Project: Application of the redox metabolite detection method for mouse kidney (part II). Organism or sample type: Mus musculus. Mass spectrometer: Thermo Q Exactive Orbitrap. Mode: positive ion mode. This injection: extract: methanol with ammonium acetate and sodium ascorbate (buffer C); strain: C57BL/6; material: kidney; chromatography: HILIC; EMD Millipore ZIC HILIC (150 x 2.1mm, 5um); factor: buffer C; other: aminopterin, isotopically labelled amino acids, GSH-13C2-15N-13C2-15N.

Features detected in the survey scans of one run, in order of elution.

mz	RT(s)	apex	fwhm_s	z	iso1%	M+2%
233.063	510	3.1e5	25	-	-	-
263.111	510	2.5e5	15	-	-	-
234.108	510	2.0e5	34	-	-	-
308.122	510	1.8e5	15	-	-	-
242.126	510	1.3e5	18	-	-	-
128.953	510	1.1e5	19	-	-	-
212.103	510	1.1e5	15	-	-	-
314.084	510	7.8e4	16	-	-	-
114.055	510	7.1e4	24	-	-	-
166.107	510	6.6e4	24	-	-	-
196.133	510	5.8e4	27	-	-	-
349.068	510	5.8e4	13	-	-	-
361.208	511	2.7e5	15	1	21	-
244.129	511	2.5e5	19	-	-	-
275.135	511	2.0e5	21	-	-	-
230.113	511	9.1e4	19	-	-	-
261.242	511	7.0e4	36	-	-	-
135.080	511	6.9e4	30	-	-	-
158.118	511	5.6e4	16	-	-	-
125.096	511	5.4e4	27	-	-	-
230.006	513	2.3e5	25	-	-	-
279.047	513	8.7e4	15	-	-	-
203.066	514	5.3e5	21	-	-	-
299.135	514	4.3e5	16	-	-	-
143.081	514	3.5e5	18	-	-	-
225.048	514	3.3e5	19	-	-	-
370.172	514	2.6e5	15	-	-	-
454.192	514	1.8e5	16	-	-	-
185.590	514	1.7e5	16	-	-	-
317.041	514	9.8e4	30	-	-	-
139.018	514	7.8e4	31	-	-	-
153.091	514	6.0e4	33	-	-	-
202.068	516	1.9e5	19	-	-	-
239.114	516	1.0e5	13	-	-	-
289.176	516	9.0e4	10	-	-	-
103.956	516	7.5e4	28	-	-	-
277.103	516	7.3e4	19	-	-	-
212.064	516	7.2e4	13	-	-	-
206.067	516	5.7e4	22	-	-	-
219.026	517	5.8e5	13	-	-	-
187.108	517	3.2e5	15	-	-	-
320.170	517	1.9e5	10	-	-	-
248.016	517	1.8e5	18	-	-	-
233.077	517	1.5e5	16	-	-	-
397.132	517	1.5e5	10	-	-	-
394.096	517	1.4e5	13	-	-	-
255.008	517	1.4e5	24	-	-	-
412.106	517	1.2e5	13	-	-	-
281.030	517	1.2e5	13	-	-	-
164.029	517	1.0e5	10	-	-	-
297.142	517	9.5e4	7	-	-	-
187.069	519	4.1e5	16	-	-	-
146.165	519	3.7e5	45	-	-	-
247.140	519	3.6e5	16	-	-	-
275.160	519	3.4e5	12	-	-	-
213.084	519	3.0e5	10	-	-	-
310.113	519	2.8e5	16	-	-	-
178.071	519	2.7e5	25	-	-	-
213.048	519	2.5e5	16	-	-	-
254.063	519	2.4e5	16	-	-	-
338.182	519	2.3e5	16	-	-	-
730.943	519	2.3e5	12	-	-	-
332.095	519	2.0e5	15	-	-	-
227.100	519	1.9e5	15	-	-	-
349.118	519	1.8e5	21	-	-	-
538.175	519	1.8e5	10	-	-	-
495.076	519	1.7e5	10	-	-	-
731.834	519	1.6e5	4	-	-	-
156.069	519	1.5e5	10	-	-	-
272.124	519	1.4e5	21	-	-	-
148.043	519	1.4e5	18	-	-	-
174.076	519	1.4e5	15	-	-	-
141.999	519	1.3e5	21	-	-	-
823.062	519	1.2e5	19	-	-	-
379.121	519	1.1e5	10	-	-	-
82.014	519	9.3e4	46	-	-	-
128.071	519	8.6e4	21	-	-	-
229.043	519	8.2e4	19	-	-	-
255.059	519	8.0e4	9	-	-	-
229.058	519	7.8e4	9	-	-	-
156.987	519	7.3e4	19	-	-	-
260.160	519	7.2e4	9	-	-	-
189.037	519	7.2e4	6	-	-	-
197.092	519	7.0e4	9	-	-	-
154.134	519	6.2e4	24	-	-	-
89.060	519	5.6e4	7	-	-	-
217.068	520	7.7e5	15	-	-	-
302.071	520	4.3e5	21	-	-	-
306.030	520	3.8e5	15	-	-	-
441.188	520	3.0e5	12	-	-	-
303.155	520	3.0e5	18	-	-	-
219.047	520	2.7e5	10	-	-	-
390.105	520	2.6e5	12	-	-	-
463.145	520	2.3e5	13	-	-	-
193.082	520	2.0e5	18	-	-	-
176.092	520	1.9e5	13	-	-	-
407.076	520	1.9e5	9	-	-	-
177.069	520	1.7e5	15	-	-	-
385.004	520	1.6e5	16	-	-	-
657.949	520	1.4e5	7	-	-	-
241.030	520	1.3e5	15	-	-	-
211.019	520	1.2e5	12	-	-	-
210.196	520	1.1e5	21	-	-	-
201.087	520	1.1e5	13	-	-	-
230.121	520	1.0e5	42	-	-	-
166.090	520	9.2e4	18	-	-	-
173.092	520	8.9e4	9	-	-	-
215.064	520	7.1e4	10	-	-	-
290.171	520	7.0e4	12	-	-	-
222.090	520	6.9e4	10	-	-	-
330.102	520	6.3e4	16	-	-	-
174.149	520	5.9e4	16	-	-	-
193.095	520	5.5e4	9	-	-	-
132.065	522	7.7e5	6	-	-	-
74.060	522	4.3e5	16	-	-	-
252.144	522	2.3e5	12	-	-	-
221.085	522	2.1e5	7	-	-	-
342.127	522	1.5e5	10	-	-	-
761.986	522	1.1e5	9	-	-	-
233.149	522	9.6e4	15	-	-	-
296.097	522	7.9e4	7	-	-	-
144.066	522	7.4e4	39	-	-	-
178.059	523	6.5e5	12	-	-	-
320.145	523	4.1e5	12	-	-	-
323.000	523	2.3e5	13	-	-	-
175.073	523	1.6e5	10	-	-	-
327.166	523	1.5e5	10	-	-	-
212.113	523	9.7e4	10	-	-	-
276.119	523	8.3e4	16	-	-	-
208.064	523	6.6e4	12	-	-	-
822.684	525	6.7e5	13	-	-	-
213.098	525	6.1e5	18	-	-	-
332.164	525	4.0e5	15	-	-	-
294.109	525	3.6e5	10	-	-	-
354.202	525	3.0e5	10	-	-	-
345.056	525	2.4e5	12	-	-	-
386.146	525	2.1e5	13	-	-	-
277.139	525	1.3e5	10	-	-	-
460.105	525	1.3e5	12	-	-	-
198.124	525	1.2e5	7	-	-	-
389.104	525	1.2e5	7	-	-	-
256.095	525	1.1e5	16	-	-	-
301.074	525	1.1e5	16	-	-	-
199.101	525	9.5e4	15	-	-	-
494.080	525	9.0e4	9	-	-	-
735.573	525	8.9e4	18	-	-	-
300.166	525	6.9e4	9	-	-	-
125.076	526	7.7e5	15	-	-	-
388.173	526	7.5e5	9	-	-	-
102.055	526	6.7e5	16	-	-	-
157.074	526	5.4e5	12	-	-	-
731.054	526	5.3e5	12	3	115	-
572.232	526	4.6e5	7	1	30	-
118.079	526	4.0e5	10	-	-	-
658.150	526	3.6e5	13	-	-	-
688.114	526	3.3e5	10	-	-	-
290.135	526	2.8e5	10	-	-	-
336.036	526	2.5e5	10	-	-	-
164.085	526	2.3e5	12	-	-	-
143.019	526	2.0e5	15	-	-	-
242.113	526	1.9e5	7	-	-	-
888.479	526	1.9e5	7	3	118	-
335.095	526	1.7e5	9	-	-	-
158.996	526	1.7e5	18	-	-	-
82.052	526	1.0e5	9	-	-	-
164.091	526	1.0e5	9	-	-	-
425.239	526	1.0e5	22	-	-	-
85.028	526	8.1e4	12	-	-	-
731.165	528	7.6e5	16	-	-	-
180.087	528	6.6e5	41	-	-	-
106.086	528	1.4e5	16	-	-	-
124.999	529	7.3e5	4	-	-	-
252.078	529	6.1e5	10	-	-	-
367.066	529	2.8e5	6	-	-	-
939.782	531	4.6e5	15	-	-	-
253.023	531	4.0e5	10	-	-	-
822.183	531	3.3e5	15	-	-	-
537.194	532	6.5e5	7	-	-	-
97.991	532	2.9e5	65	-	-	-
822.935	533	7.0e5	12	-	-	-
888.982	533	4.5e5	12	-	-	-
350.181	535	7.6e5	10	-	-	-
361.165	535	4.5e5	9	-	-	-
87.055	535	3.8e5	13	-	-	-
115.050	536	6.4e5	17	-	-	-
261.604	536	6.1e5	12	-	-	-
113.107	538	3.7e5	20	-	-	-
257.659	541	5.0e5	17	-	-	-
72.056	541	4.1e5	15	-	-	-
215.070	542	6.7e5	12	-	-	-
95.013	542	4.2e5	20	-	-	-
186.106	544	7.0e5	25	-	-	-
822.308	544	6.8e5	17	-	-	-
71.072	544	4.8e5	17	-	-	-
97.028	544	4.7e5	9	-	-	-
258.159	546	7.8e5	22	-	-	-
822.434	546	6.2e5	12	-	-	-
192.080	546	4.3e5	25	-	-	-
288.125	546	3.6e5	10	-	-	-
199.021	546	3.2e5	13	-	-	-
102.128	548	3.0e5	103	-	-	-
97.028	549	6.0e5	7	-	-	-
378.084	551	6.1e5	20	-	-	-
751.095	551	5.9e5	12	-	-	-
552.083	551	4.2e5	6	-	-	-
361.057	552	6.2e5	19	-	-	-
126.029	552	3.9e5	12	-	-	-
147.028	552	3.4e5	16	-	-	-
449.051	552	3.1e5	13	-	-	-
112.023	552	3.0e5	10	-	-	-
770.112	554	5.0e5	6	-	-	-
520.084	554	4.8e5	12	2	85	-
235.042	554	3.4e5	10	-	-	-
158.154	554	2.6e5	130	-	-	-
694.127	554	2.2e5	10	-	-	-
92.016	554	2.1e5	10	-	-	-
914.145	555	6.4e5	12	-	-	-
582.591	555	5.6e5	7	2	48	-
127.019	555	5.6e5	23	-	-	-
707.606	555	4.3e5	10	-	-	-
774.078	555	3.0e5	9	-	-	-
775.073	555	3.0e5	16	-	-	-
330.095	555	2.6e5	7	-	-	-
469.070	555	2.0e5	12	-	-	-
822.811	557	4.5e5	15	-	-	-
336.119	557	3.3e5	13	-	-	-
543.071	557	3.1e5	13	-	-	-
73.902	557	3.1e5	12	-	-	-
824.093	557	2.2e5	6	-	-	-
319.150	557	2.0e5	10	-	-	-
73.901	557	1.8e5	16	-	-	-
225.071	557	1.1e5	18	-	-	-
524.058	558	3.3e5	13	-	-	-
731.277	558	2.7e5	16	3	112	-
395.069	558	2.6e5	6	-	-	-
122.027	558	1.5e5	16	-	-	-
367.150	558	1.4e5	6	-	-	-
128.107	558	1.3e5	51	-	-	-
147.082	560	7.7e5	10	-	-	-
130.055	560	7.4e5	9	-	-	-
656.089	560	2.8e5	7	-	-	-
147.088	560	2.4e5	10	-	-	-
531.073	560	2.4e5	9	-	-	-
130.090	560	1.7e5	7	-	-	-
792.590	560	1.7e5	18	-	-	-
593.581	560	1.7e5	9	-	-	-
189.087	560	1.7e5	10	-	-	-
87.055	560	1.2e5	12	-	-	-
171.100	560	1.2e5	22	-	-	-
290.080	561	3.1e5	10	-	-	-
428.037	561	3.0e5	13	-	-	-
298.956	561	2.3e5	19	-	-	-
420.107	561	2.2e5	10	-	-	-
147.067	561	2.0e5	10	-	-	-
210.089	561	1.6e5	7	-	-	-
172.116	561	1.6e5	41	-	-	-
936.125	561	1.4e5	7	-	-	-
120.044	561	9.3e4	9	-	-	-
263.087	563	7.0e5	15	-	-	-
169.058	563	6.5e5	13	-	-	-
190.071	563	5.7e5	13	-	-	-
190.107	563	4.6e5	176	-	-	-
811.113	563	3.5e5	9	-	-	-
173.092	563	2.9e5	12	-	-	-
276.155	563	2.6e5	15	-	-	-
478.108	563	2.6e5	9	-	-	-
737.615	563	2.2e5	7	-	-	-
379.238	563	2.1e5	263	-	-	-
177.123	563	1.8e5	13	-	-	-
301.114	563	1.8e5	10	-	-	-
460.194	563	1.7e5	15	-	-	-
320.053	563	1.5e5	10	-	-	-
242.113	563	1.2e5	13	-	-	-
403.232	563	1.1e5	21	-	-	-
220.075	563	9.9e4	7	-	-	-
287.135	563	8.9e4	7	-	-	-
103.956	563	8.8e4	16	-	-	-
249.102	563	7.3e4	9	-	-	-
226.180	563	7.0e4	22	-	-	-
342.141	564	7.3e5	12	-	-	-
277.139	564	4.9e5	15	-	-	-
267.097	564	4.3e5	12	-	-	-
291.155	564	3.8e5	16	-	-	-
146.045	564	2.8e5	28	-	-	-
888.983	564	2.3e5	10	-	-	-
244.165	564	1.6e5	18	-	-	-
268.085	564	1.4e5	9	-	-	-
384.549	564	1.2e5	9	-	-	-
245.006	564	1.0e5	24	-	-	-
130.159	565	4.3e5	106	-	-	-
516.426	565	2.2e5	164	-	-	-
116.034	565	1.4e5	9	-	-	-
225.123	565	1.4e5	15	-	-	-
313.114	565	1.1e5	12	-	-	-
139.018	565	9.1e4	19	-	-	-
230.113	567	4.6e5	15	-	-	-
191.066	567	4.5e5	25	-	-	-
186.087	567	3.8e5	15	-	-	-
375.047	567	3.5e5	13	-	-	-
155.043	567	3.5e5	10	-	-	-
255.095	567	2.4e5	10	-	-	-
272.171	567	2.4e5	16	-	-	-
169.986	567	2.4e5	19	-	-	-
337.143	567	1.7e5	13	-	-	-
221.113	567	1.4e5	12	-	-	-
163.071	567	1.1e5	21	-	-	-
296.066	567	1.0e5	10	-	-	-
173.056	567	8.7e4	19	-	-	-
353.065	568	6.7e5	16	1	13	-
232.043	568	6.4e5	13	-	-	-
326.108	568	4.5e5	16	-	-	-
165.088	568	3.2e5	35	-	-	-
221.003	568	1.6e5	16	-	-	-
398.123	568	1.5e5	9	-	-	-
290.087	568	1.4e5	15	-	-	-
267.108	568	1.1e5	10	-	-	-
473.119	568	1.0e5	7	-	-	-
471.053	568	1.0e5	7	-	-	-
939.496	568	9.9e4	9	-	-	-
271.069	568	9.5e4	7	-	-	-
307.949	568	8.8e4	12	-	-	-
433.106	568	8.3e4	7	-	-	-
464.374	568	7.5e4	12	-	-	-
291.095	568	6.4e4	7	-	-	-
335.054	570	6.5e5	16	1	17	-
214.032	570	3.8e5	13	-	-	-
365.105	570	3.0e5	13	-	-	-
477.070	570	2.6e5	9	-	-	-
393.057	570	2.2e5	15	-	-	-
356.156	570	1.7e5	10	-	-	-
889.148	570	1.4e5	18	-	-	-
222.091	570	1.4e5	27	-	-	-
231.134	570	1.3e5	9	-	-	-
278.125	570	1.2e5	9	-	-	-
285.155	570	1.1e5	10	-	-	-
208.045	570	1.1e5	25	-	-	-
151.096	570	9.7e4	34	-	-	-
284.099	570	9.1e4	10	-	-	-
436.342	570	9.1e4	12	-	-	-
141.091	570	7.6e4	13	-	-	-
180.159	570	6.1e4	7	-	-	-
311.095	571	6.4e5	13	-	-	-
372.151	571	2.3e5	12	-	-	-
233.059	571	1.7e5	18	-	-	-
519.179	571	1.4e5	13	-	-	-
382.077	571	1.3e5	15	-	-	-
213.048	571	1.2e5	12	-	-	-
501.084	571	1.1e5	15	-	-	-
77.022	571	1.1e5	12	-	-	-
162.022	571	1.1e5	13	-	-	-
147.113	571	1.1e5	13	-	-	-
364.186	571	8.4e4	6	-	-	-
151.112	571	8.4e4	9	-	-	-
517.429	571	6.9e4	12	-	-	-
167.154	571	6.1e4	7	-	-	-
615.175	573	6.1e5	12	1	35	-
637.158	573	5.4e5	10	1	23	-
76.022	573	2.3e5	15	-	-	-
297.144	573	2.0e5	15	-	-	-
204.134	573	1.9e5	13	-	-	-
386.068	573	1.3e5	10	-	-	-
76.021	573	1.0e5	18	-	-	-
329.193	573	1.0e5	12	-	-	-
290.134	573	9.8e4	15	-	-	-
262.140	573	8.5e4	12	-	-	-
384.115	574	7.3e5	15	1	15	-
428.079	574	6.6e5	24	1	16	-
179.048	574	5.8e5	13	-	-	-
352.055	574	5.7e5	12	-	-	-
308.105	574	3.8e5	9	-	-	-
361.100	574	3.0e5	13	-	-	-
228.098	574	2.6e5	13	-	-	-
659.141	574	2.1e5	9	-	-	-
273.155	574	1.6e5	12	-	-	-
285.105	574	1.6e5	13	-	-	-
249.054	574	1.5e5	21	-	-	-
347.102	574	1.5e5	15	-	-	-
477.114	574	1.3e5	7	-	-	-
198.089	574	1.2e5	10	-	-	-
180.110	574	9.0e4	21	-	-	-
183.169	574	6.4e4	10	-	-	-
345.127	576	6.3e5	18	1	20	-
87.044	576	4.2e5	15	-	-	-
194.058	576	3.3e5	13	-	-	-
197.041	576	2.7e5	16	-	-	-
168.044	576	2.2e5	19	-	-	-
234.077	576	1.7e5	19	-	-	-
247.165	576	1.6e5	19	-	-	-
493.091	576	1.6e5	10	-	-	-
471.104	576	1.5e5	12	-	-	-
374.037	576	1.2e5	10	-	-	-
301.187	576	1.2e5	6	-	-	-
458.213	576	1.1e5	10	-	-	-
500.118	576	1.1e5	9	-	-	-
86.060	577	4.6e5	15	-	-	-
192.024	577	4.0e5	13	-	-	-
275.160	577	3.6e5	15	-	-	-
338.182	577	1.7e5	13	-	-	-
289.175	577	1.6e5	12	-	-	-
110.071	577	1.4e5	29	-	-	-
